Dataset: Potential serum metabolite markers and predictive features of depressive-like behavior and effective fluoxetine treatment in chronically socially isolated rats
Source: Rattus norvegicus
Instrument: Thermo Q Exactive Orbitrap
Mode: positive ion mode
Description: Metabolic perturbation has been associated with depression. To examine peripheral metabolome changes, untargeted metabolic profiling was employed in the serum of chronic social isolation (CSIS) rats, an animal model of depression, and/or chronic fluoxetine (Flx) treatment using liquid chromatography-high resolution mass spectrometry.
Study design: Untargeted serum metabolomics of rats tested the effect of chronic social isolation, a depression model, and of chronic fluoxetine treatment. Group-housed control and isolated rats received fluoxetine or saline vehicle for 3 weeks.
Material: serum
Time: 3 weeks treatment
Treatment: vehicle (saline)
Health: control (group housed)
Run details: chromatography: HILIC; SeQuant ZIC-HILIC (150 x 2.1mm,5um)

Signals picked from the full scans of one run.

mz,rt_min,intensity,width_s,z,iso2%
60.0808,10.89,1.5e5,20,-,-
82.0416,10.89,9.6e4,46,-,-
96.0441,10.89,6.9e4,59,-,-
155.1176,10.89,5.9e4,49,-,-
82.0524,10.89,5.8e4,46,-,-
184.0938,10.94,7.0e5,16,-,-
168.0431,10.94,5.9e5,10,-,-
162.0991,10.94,5.7e5,20,-,-
162.1339,10.94,4.6e5,23,-,-
134.0810,10.94,4.5e5,20,-,-
245.1490,10.94,3.1e5,13,-,-
162.0931,10.94,2.3e5,20,-,-
760.9257,10.94,2.2e5,13,2,-
162.1674,10.94,2.2e5,23,-,-
83.0677,10.94,9.5e4,53,-,-
694.0810,10.94,9.0e4,13,-,-
126.0546,10.94,6.3e4,36,-,-
227.0834,10.94,6.0e4,23,-,-
83.0489,10.94,5.9e4,30,-,-
85.0839,10.94,4.9e4,43,-,-
144.0475,11.00,1.2e6,13,-,-
144.9818,11.00,1.2e6,16,1,38
182.9847,11.00,7.1e5,26,-,-
84.0572,11.00,6.8e5,141,-,-
88.0755,11.00,6.1e5,16,-,-
82.0479,11.00,4.2e5,180,-,-
125.0149,11.00,3.4e5,66,-,-
197.0003,11.00,1.8e5,23,-,-
154.9898,11.00,1.8e5,23,-,-
102.1275,11.00,1.7e5,46,-,-
224.0112,11.00,1.4e5,23,-,-
69.0447,11.00,1.4e5,49,-,-
230.1513,11.00,1.1e5,20,-,-
126.0910,11.00,8.8e4,10,-,-
133.0605,11.00,8.1e4,23,-,-
106.0523,11.00,7.7e4,56,-,-
111.0551,11.00,6.3e4,23,-,-
123.0852,11.05,1.1e6,30,-,-
144.1016,11.05,7.4e5,23,1,-
130.1588,11.05,5.0e5,30,-,-
60.0558,11.05,4.7e5,23,-,-
79.0289,11.05,3.5e5,49,-,-
195.1222,11.05,1.8e5,23,-,-
66.0338,11.05,1.4e5,173,-,-
229.1422,11.05,1.3e5,13,-,-
114.0912,11.05,1.1e5,59,-,-
220.0881,11.05,1.0e5,23,-,-
142.0859,11.05,9.8e4,36,-,-
127.0119,11.05,9.4e4,56,-,-
142.1225,11.05,8.5e4,20,-,-
110.0598,11.05,7.1e4,53,-,-
125.1072,11.05,7.1e4,23,-,-
139.9874,11.05,5.5e4,20,-,-
120.0643,11.11,5.0e5,16,-,-
442.1695,11.11,4.7e5,13,-,-
129.0655,11.11,2.8e5,10,-,-
215.1385,11.11,1.1e5,16,-,-
88.1118,11.11,8.0e4,53,-,-
278.1230,11.11,7.5e4,20,-,-
153.0655,11.11,5.4e4,16,-,-
81.0471,11.11,4.8e4,13,-,-
147.0220,11.16,1.4e6,13,-,-
171.0760,11.16,8.1e5,13,-,-
148.0965,11.16,7.5e5,10,-,-
198.0868,11.16,6.8e5,13,-,-
127.0187,11.16,5.9e5,10,-,-
163.9774,11.16,5.4e5,13,-,-
145.0440,11.16,3.2e5,10,-,-
130.0495,11.16,3.2e5,13,-,-
179.0617,11.16,2.1e5,49,-,-
189.0997,11.16,1.3e5,13,-,-
119.0831,11.16,4.9e4,13,-,-
86.0598,11.22,8.7e5,13,-,-
94.0616,11.22,4.8e5,13,-,-
70.0651,11.22,4.3e5,55,-,-
161.0917,11.22,3.7e5,10,-,-
114.0548,11.22,3.1e5,10,-,-
213.1229,11.22,2.7e5,10,-,-
112.0755,11.22,2.6e5,10,-,-
174.0870,11.22,1.5e5,13,-,-
129.1019,11.22,1.5e5,10,-,-
124.0866,11.22,1.4e5,10,-,-
160.0754,11.22,1.2e5,13,-,-
83.0521,11.22,1.2e5,20,-,-
120.0554,11.22,1.1e5,66,-,-
83.0657,11.22,1.1e5,20,-,-
212.0945,11.22,9.2e4,16,-,-
344.1328,11.22,8.9e4,16,-,-
83.0810,11.22,5.6e4,26,-,-
131.0812,11.27,9.7e5,16,-,-
496.3385,11.27,6.9e5,26,-,-
91.0518,11.27,6.5e5,10,-,-
162.0757,11.27,5.4e5,13,-,-
90.0513,11.27,2.5e5,20,-,-
98.0597,11.27,1.4e5,10,-,-
83.0644,11.33,1.6e5,26,-,-
176.0292,11.33,1.5e5,33,-,-
106.0391,11.38,1.5e6,13,-,-
270.9768,11.38,1.4e6,36,-,-
90.9729,11.38,6.4e5,26,-,-
